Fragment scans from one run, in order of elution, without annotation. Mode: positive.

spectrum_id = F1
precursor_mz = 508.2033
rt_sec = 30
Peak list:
(166.086 100)
(120.081 83)
(167.090 11)
(149.060 8)
(121.083 8)
(131.049 5)
END

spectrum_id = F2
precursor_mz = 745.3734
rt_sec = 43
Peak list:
(745.372 100)
(268.130 25)
(140.069 21)
(351.168 17)
(369.178 17)
(248.159 11)
(480.211 10)
(157.098 8)
(478.252 8)
(240.136 8)
(112.076 6)
(377.204 6)
(622.031 4)
(481.208 4)
(498.219 4)
(352.171 4)
(155.035 3)
(325.145 3)
(269.129 3)
(359.197 3)
(141.075 2)
(341.178 2)
END

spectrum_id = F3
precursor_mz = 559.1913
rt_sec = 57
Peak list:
(188.071 100)
(205.098 25)
(189.074 11)
(146.061 6)
(159.093 4)
(206.100 3)
END

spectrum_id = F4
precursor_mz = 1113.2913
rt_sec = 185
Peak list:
(303.049 100)
(163.039 90)
(325.091 90)
(307.082 23)
(304.054 18)
(326.096 12)
(164.043 10)
(465.108 6)
(145.049 5)
(308.085 4)
(305.052 4)
(127.040 4)
(327.093 4)
(627.156 4)
(181.050 4)
END

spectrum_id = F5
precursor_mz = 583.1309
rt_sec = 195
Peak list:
(177.055 100)
(303.050 24)
(377.019 17)
(381.068 15)
(419.032 15)
(395.029 14)
(145.029 10)
(219.017 9)
(129.102 9)
(178.059 8)
(261.028 8)
(237.023 7)
(421.072 6)
(321.102 6)
(333.006 6)
(115.086 5)
(339.104 5)
(127.038 5)
(521.058 5)
(359.002 5)
(179.060 5)
(201.123 4)
END

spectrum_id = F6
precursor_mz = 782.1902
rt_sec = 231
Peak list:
(207.065 100)
(303.050 39)
(208.067 26)
(388.090 24)
(145.050 16)
(775.188 14)
(385.210 12)
(425.075 10)
(521.060 10)
(175.040 10)
(478.117 9)
(304.052 9)
(569.123 9)
(127.040 8)
(587.128 7)
(620.137 7)
(323.043 6)
(316.068 6)
(363.065 6)
(365.053 6)
(443.088 6)
(429.170 5)
END

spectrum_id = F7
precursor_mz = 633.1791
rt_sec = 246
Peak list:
(633.180 100)
(331.101 14)
(303.084 10)
(483.112 6)
(304.087 4)
(325.069 4)
(153.019 3)
(631.176 3)
(177.052 2)
(359.050 2)
(86.098 2)
(332.096 2)
(476.117 2)
(120.081 2)
(503.093 1)
(453.168 1)
(377.060 1)
(137.055 1)
(201.119 1)
END

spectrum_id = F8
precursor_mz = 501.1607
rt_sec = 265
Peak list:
(177.055 100)
(499.215 32)
(145.027 20)
(178.060 17)
(437.211 5)
END

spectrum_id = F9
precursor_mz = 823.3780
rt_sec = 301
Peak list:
(423.325 100)
(457.331 81)
(469.328 61)
(203.180 57)
(451.321 44)
(405.313 43)
(187.149 38)
(189.164 34)
(235.168 33)
(425.337 33)
(177.162 30)
(439.316 30)
(424.328 27)
(247.170 24)
(413.309 24)
(175.147 23)
(470.329 23)
(141.020 21)
(441.337 20)
(191.178 19)
(701.350 18)
(217.159 18)
END

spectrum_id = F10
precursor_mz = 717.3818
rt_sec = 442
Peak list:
(717.384 100)
(491.263 21)
(573.494 13)
(492.269 6)
(249.110 6)
(467.187 5)
(574.500 4)
(307.221 3)
(312.252 2)
END

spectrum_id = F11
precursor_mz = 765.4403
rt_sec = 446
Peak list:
(765.439 100)
(491.264 9)
(515.251 2)
(307.229 2)
(297.162 2)
(492.265 2)
(660.603 1)
(193.121 1)
(308.237 1)
(268.160 1)
END

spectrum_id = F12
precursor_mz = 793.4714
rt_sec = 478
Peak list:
(793.469 100)
(465.353 5)
(505.392 5)
(515.249 4)
(519.295 4)
(520.298 3)
(587.458 3)
(184.073 3)
(267.156 2)
(313.263 2)
(467.378 2)
END

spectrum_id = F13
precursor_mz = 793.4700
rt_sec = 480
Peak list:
(793.470 100)
(515.250 6)
(519.299 5)
(184.072 3)
(268.162 2)
(505.393 2)
(587.463 2)
(267.154 2)
(177.112 2)
END

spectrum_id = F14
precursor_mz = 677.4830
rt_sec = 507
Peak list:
(677.480 100)
(184.073 12)
(353.265 3)
END

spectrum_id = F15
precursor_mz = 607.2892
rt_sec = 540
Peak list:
(607.292 100)
(533.256 13)
(535.272 8)
(534.259 5)
(536.270 2)
(461.238 1)
(460.224 1)
(447.219 1)
(579.287 1)
(578.252 1)
(561.245 1)
(462.232 1)
(537.280 1)
(519.228 1)
(551.266 1)
END

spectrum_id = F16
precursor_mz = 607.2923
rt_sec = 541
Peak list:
(607.292 100)
(533.255 16)
(535.271 10)
(534.257 5)
(536.273 3)
(461.236 2)
(519.240 1)
(506.230 1)
(447.218 1)
(579.306 1)
(460.229 1)
(578.260 1)
(561.255 1)
(434.243 1)
(462.238 1)
END

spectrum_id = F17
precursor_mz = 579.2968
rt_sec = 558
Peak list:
(579.297 100)
(561.288 34)
(562.290 12)
(461.230 4)
(460.228 3)
(563.300 3)
END

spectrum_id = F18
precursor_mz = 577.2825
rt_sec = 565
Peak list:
(561.285 100)
(562.290 34)
(460.230 5)
(461.230 5)
(575.497 4)
(463.221 3)
(533.255 3)
END

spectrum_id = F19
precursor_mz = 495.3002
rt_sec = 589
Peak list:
(494.566 100)
(495.569 39)
(495.299 16)
END

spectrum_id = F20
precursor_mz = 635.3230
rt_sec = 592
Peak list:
(635.323 100)
(561.286 17)
(562.291 8)
(563.299 6)
(607.296 1)
(461.230 1)
(564.304 1)
(608.298 1)
(589.276 1)
(535.269 1)
(533.259 1)
(515.247 1)
(459.216 1)
(460.220 1)
(606.276 1)
(534.255 1)
(590.280 1)
END

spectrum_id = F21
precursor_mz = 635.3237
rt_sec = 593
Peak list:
(635.323 100)
(561.287 27)
(562.289 11)
(563.300 10)
(607.292 3)
(564.306 3)
(589.279 2)
(461.232 2)
(460.227 2)
(632.439 1)
(462.230 1)
(474.232 1)
(519.238 1)
(590.283 1)
(633.436 1)
(608.294 1)
(487.254 1)
(517.263 1)
(459.221 1)
(632.923 1)
(533.244 1)
(473.227 1)
END

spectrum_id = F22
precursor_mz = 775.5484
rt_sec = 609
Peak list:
(184.073 100)
(335.254 35)
(595.468 14)
(613.484 12)
(563.380 10)
(336.264 10)
(772.508 10)
(773.026 10)
(573.485 9)
(719.454 9)
(157.123 8)
(447.293 8)
(157.103 7)
(261.216 7)
(146.981 7)
(175.132 7)
(313.198 7)
(389.254 6)
(99.082 6)
(185.078 6)
(679.463 6)
(337.274 6)
END

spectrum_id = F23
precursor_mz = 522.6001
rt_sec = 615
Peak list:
(522.598 100)
(190.904 3)
END

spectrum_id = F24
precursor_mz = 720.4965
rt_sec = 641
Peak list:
(720.497 100)
(279.209 7)
(117.089 6)
END

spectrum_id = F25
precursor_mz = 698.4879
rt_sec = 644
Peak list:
(698.488 100)
(679.447 6)
(133.085 5)
END

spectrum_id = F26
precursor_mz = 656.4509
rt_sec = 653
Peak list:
(654.462 100)
(653.434 7)
(653.710 5)
END

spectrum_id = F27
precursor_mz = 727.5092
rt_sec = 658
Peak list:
(727.504 100)
(685.436 7)
(177.112 5)
END

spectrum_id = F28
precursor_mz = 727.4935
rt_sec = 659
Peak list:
(141.166 100)
(686.447 77)
END

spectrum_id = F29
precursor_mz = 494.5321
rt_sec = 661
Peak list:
(494.533 100)
(242.249 5)
(270.277 4)
END

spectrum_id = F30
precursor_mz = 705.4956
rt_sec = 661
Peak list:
(705.493 100)
(203.057 6)
(257.192 6)
END

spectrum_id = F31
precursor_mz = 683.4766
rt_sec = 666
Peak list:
(683.475 100)
(386.341 22)
(384.321 7)
(401.351 6)
(387.350 5)
(569.324 5)
(647.364 5)
(513.250 4)
END

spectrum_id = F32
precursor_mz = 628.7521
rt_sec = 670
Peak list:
(628.761 100)
(505.345 6)
END

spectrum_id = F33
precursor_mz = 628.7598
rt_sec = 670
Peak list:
(628.758 100)
(447.294 9)
(625.309 9)
(625.400 8)
END

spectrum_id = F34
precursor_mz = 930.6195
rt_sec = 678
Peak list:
(930.615 100)
(603.537 12)
(533.330 7)
(475.285 7)
(928.638 6)
(577.523 6)
(765.493 5)
(157.125 5)
(823.538 5)
(265.256 5)
(417.248 4)
(926.633 4)
(604.530 4)
(707.449 3)
(881.585 3)
END

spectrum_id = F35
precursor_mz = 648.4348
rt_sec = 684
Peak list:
(648.440 100)
(621.427 7)
(380.243 5)
END

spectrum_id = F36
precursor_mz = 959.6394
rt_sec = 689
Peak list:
(959.638 100)
(603.528 16)
(533.332 13)
(175.132 11)
(604.539 9)
(765.498 9)
(881.579 7)
(957.151 7)
(737.510 6)
(957.668 6)
(823.549 5)
(206.136 5)
(359.202 5)
(258.168 5)
(649.413 4)
END

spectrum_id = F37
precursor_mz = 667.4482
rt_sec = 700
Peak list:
(667.456 100)
(664.183 15)
(452.792 9)
(664.474 8)
END

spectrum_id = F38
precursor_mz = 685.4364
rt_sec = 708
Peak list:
(685.436 100)
(496.271 1)
(609.409 1)
(683.448 1)
END

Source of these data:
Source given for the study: food metagenome
Instrument: maXis
Method: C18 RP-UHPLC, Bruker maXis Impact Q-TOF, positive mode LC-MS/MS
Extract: ethanol
Material: food and beverage
Data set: Global Foodomics dataset 3500
